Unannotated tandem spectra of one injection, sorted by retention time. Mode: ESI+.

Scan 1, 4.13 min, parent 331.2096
{329.1934, 107}
{331.2111, 999}

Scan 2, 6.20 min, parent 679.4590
{679.3809, 50}
{679.4602, 999}

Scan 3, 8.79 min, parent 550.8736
{87.0451, 999}
{203.1292, 284}

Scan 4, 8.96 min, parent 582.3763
{87.0447, 214}
{240.9207, 58}
{509.3433, 47}
{559.3675, 85}
{582.3738, 999}

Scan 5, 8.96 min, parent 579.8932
{87.0456, 999}
{203.1276, 288}
{382.8502, 228}

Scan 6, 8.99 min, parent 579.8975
{87.0449, 999}
{145.0886, 124}
{417.2478, 137}
{475.2947, 112}
{559.3728, 281}

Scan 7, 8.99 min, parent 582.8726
{87.0455, 335}
{203.1302, 40}
{399.2374, 48}
{559.3649, 73}
{559.8705, 43}
{582.8764, 999}

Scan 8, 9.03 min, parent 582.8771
{87.0449, 184}
{359.2035, 77}
{559.3788, 98}
{582.8784, 999}

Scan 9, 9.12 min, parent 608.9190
{87.0450, 999}
{117.0932, 165}
{588.3888, 509}

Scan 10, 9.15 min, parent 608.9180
{87.0455, 999}
{203.1312, 222}
{204.1341, 81}
{417.2476, 73}
{515.3411, 67}
{588.3929, 331}
{588.8991, 145}

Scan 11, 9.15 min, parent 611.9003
{87.0445, 379}
{203.1298, 55}
{402.8303, 34}
{417.2486, 32}
{588.3992, 62}
{588.8917, 54}
{611.8998, 999}

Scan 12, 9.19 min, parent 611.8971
{87.0452, 336}
{88.0491, 33}
{203.1322, 87}
{417.2517, 53}
{588.3798, 83}
{588.8902, 104}
{589.3964, 51}
{611.8979, 999}

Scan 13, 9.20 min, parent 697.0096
{117.0898, 896}
{157.1264, 580}
{175.1373, 676}
{233.1759, 999}
{311.2974, 852}
{313.2012, 588}
{447.2907, 595}

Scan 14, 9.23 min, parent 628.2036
{73.0475, 72}
{91.0589, 46}
{149.0492, 55}
{167.0589, 100}
{223.0685, 619}
{224.0651, 111}
{225.0486, 215}
{226.0457, 49}
{267.0060, 92}
{281.0525, 44}
{285.0149, 323}
{286.0133, 121}
{287.0154, 117}
{297.0887, 74}
{299.0647, 486}
{300.0646, 139}
{301.0650, 77}
{303.0284, 58}
{341.0203, 59}
{355.0756, 999}
{356.0746, 310}
{357.0722, 168}
{359.0328, 252}
{360.0347, 128}
{371.1066, 181}
{372.1100, 70}
{373.0871, 81}
{429.0957, 92}

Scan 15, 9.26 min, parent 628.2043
{73.0481, 100}
{91.0593, 83}
{149.0488, 74}
{167.0583, 111}
{223.0663, 600}
{224.0663, 113}
{225.0466, 259}
{226.0499, 53}
{267.0090, 65}
{281.0553, 100}
{285.0146, 386}
{286.0156, 89}
{287.0112, 56}
{297.0877, 78}
{299.0652, 644}
{300.0667, 164}
{301.0642, 108}
{303.0276, 51}
{355.0753, 999}
{356.0771, 419}
{357.0735, 224}
{359.0328, 231}
{360.0313, 92}
{371.1068, 226}
{372.1055, 111}
{373.0832, 61}
{429.0935, 85}
{430.0945, 55}

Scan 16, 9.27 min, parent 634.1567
{87.0454, 206}
{203.1311, 100}
{223.0678, 78}
{224.0668, 101}
{225.0715, 140}
{226.9554, 176}
{287.0128, 159}
{301.0619, 193}
{355.0758, 105}
{356.0757, 106}
{357.0732, 280}
{358.0787, 186}
{361.0292, 110}
{362.0311, 84}
{631.4075, 219}
{632.4089, 91}
{634.1611, 999}

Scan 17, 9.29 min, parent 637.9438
{87.0445, 999}
{117.0897, 160}
{203.1280, 291}
{226.9540, 273}
{309.2872, 179}
{310.3147, 223}
{635.1479, 587}
{636.1586, 585}

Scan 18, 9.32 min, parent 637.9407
{87.0455, 999}
{88.0497, 75}
{117.0921, 163}
{145.0873, 108}
{158.9692, 137}
{175.1366, 76}
{203.1312, 267}
{226.9557, 152}
{261.1724, 76}
{310.3214, 97}
{327.3377, 93}
{341.1935, 128}
{417.2512, 108}
{617.4210, 284}
{617.9175, 137}
{635.1514, 149}
{636.1583, 118}

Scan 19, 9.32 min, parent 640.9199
{87.0455, 273}
{117.0926, 22}
{145.0919, 25}
{203.1322, 39}
{261.1726, 28}
{310.3167, 46}
{341.1994, 33}
{390.8548, 22}
{417.2546, 25}
{588.4098, 22}
{617.4116, 71}
{617.9207, 41}
{618.4183, 31}
{640.9222, 999}

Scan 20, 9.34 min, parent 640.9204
{87.0448, 260}
{145.0876, 35}
{203.1324, 71}
{310.3169, 39}
{319.2196, 23}
{327.3440, 51}
{399.2407, 24}
{417.2544, 33}
{475.2939, 25}
{588.3910, 22}
{617.4133, 100}
{617.9195, 86}
{640.9204, 999}

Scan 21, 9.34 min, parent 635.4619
{87.0451, 999}
{88.0488, 91}
{115.0782, 65}
{117.0935, 53}
{175.1344, 86}
{203.1302, 137}
{261.1731, 106}
{327.3453, 61}
{417.2564, 83}
{475.2938, 52}
{591.3596, 53}
{617.4153, 94}
{633.1619, 171}
{633.4146, 90}

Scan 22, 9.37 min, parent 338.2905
{134.0985, 281}
{266.1956, 52}
{267.2030, 40}
{298.3167, 35}
{338.2902, 999}

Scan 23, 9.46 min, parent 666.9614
{87.0470, 999}
{200.1195, 134}
{203.1288, 193}
{226.9548, 150}
{233.1782, 114}
{622.0300, 140}
{646.4280, 165}

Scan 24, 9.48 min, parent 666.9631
{87.0456, 999}
{117.0919, 69}
{145.0849, 71}
{158.9632, 76}
{175.1336, 123}
{200.1231, 88}
{203.1315, 278}
{229.1453, 44}
{261.1766, 53}
{319.2200, 85}
{341.1929, 81}
{399.2419, 57}
{417.2536, 97}
{475.2950, 88}
{533.3419, 65}
{622.0403, 93}
{646.4390, 209}
{646.9338, 64}
{647.4385, 64}
{649.4216, 65}

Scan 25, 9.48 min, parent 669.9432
{87.0459, 243}
{145.0896, 20}
{203.1323, 72}
{204.1332, 24}
{646.4365, 40}
{646.9398, 54}
{647.4366, 43}
{669.9416, 999}

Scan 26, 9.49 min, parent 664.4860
{87.0458, 999}
{117.0922, 96}
{145.0899, 70}
{175.1363, 91}
{200.1291, 51}
{203.1306, 160}
{226.9546, 48}
{233.1787, 48}
{261.1728, 71}
{319.2148, 53}
{341.1935, 64}
{417.2506, 61}
{533.3303, 63}
{622.0405, 43}
{646.4382, 63}
{649.4183, 64}

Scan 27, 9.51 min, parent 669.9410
{87.0458, 307}
{88.0479, 17}
{157.1256, 15}
{203.1320, 100}
{319.2150, 26}
{341.1968, 25}
{359.2083, 26}
{399.2403, 20}
{417.2573, 20}
{429.2884, 19}
{475.3056, 17}
{591.3868, 18}
{622.0456, 19}
{646.4399, 76}
{646.9387, 42}
{647.9459, 17}
{669.9423, 999}

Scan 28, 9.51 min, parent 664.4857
{87.0454, 999}
{88.0499, 87}
{99.0836, 54}
{117.0927, 174}
{157.1282, 77}
{175.1353, 128}
{203.1328, 230}
{233.1797, 59}
{255.1631, 66}
{261.1717, 116}
{359.1977, 81}
{417.2495, 72}
{475.2964, 131}
{533.3366, 70}
{591.3817, 72}
{622.0402, 61}
{646.4537, 57}
{649.4138, 54}

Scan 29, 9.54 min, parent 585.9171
{157.1259, 747}
{175.1335, 434}
{184.8920, 755}
{215.1728, 337}
{565.3959, 360}
{565.8984, 527}
{582.8782, 999}
{583.3823, 380}

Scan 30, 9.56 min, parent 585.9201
{157.1251, 978}
{184.8925, 444}
{558.0164, 350}
{582.3766, 457}
{582.8757, 999}
{583.3924, 623}

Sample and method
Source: Mus musculus
Instrument: maXis
Study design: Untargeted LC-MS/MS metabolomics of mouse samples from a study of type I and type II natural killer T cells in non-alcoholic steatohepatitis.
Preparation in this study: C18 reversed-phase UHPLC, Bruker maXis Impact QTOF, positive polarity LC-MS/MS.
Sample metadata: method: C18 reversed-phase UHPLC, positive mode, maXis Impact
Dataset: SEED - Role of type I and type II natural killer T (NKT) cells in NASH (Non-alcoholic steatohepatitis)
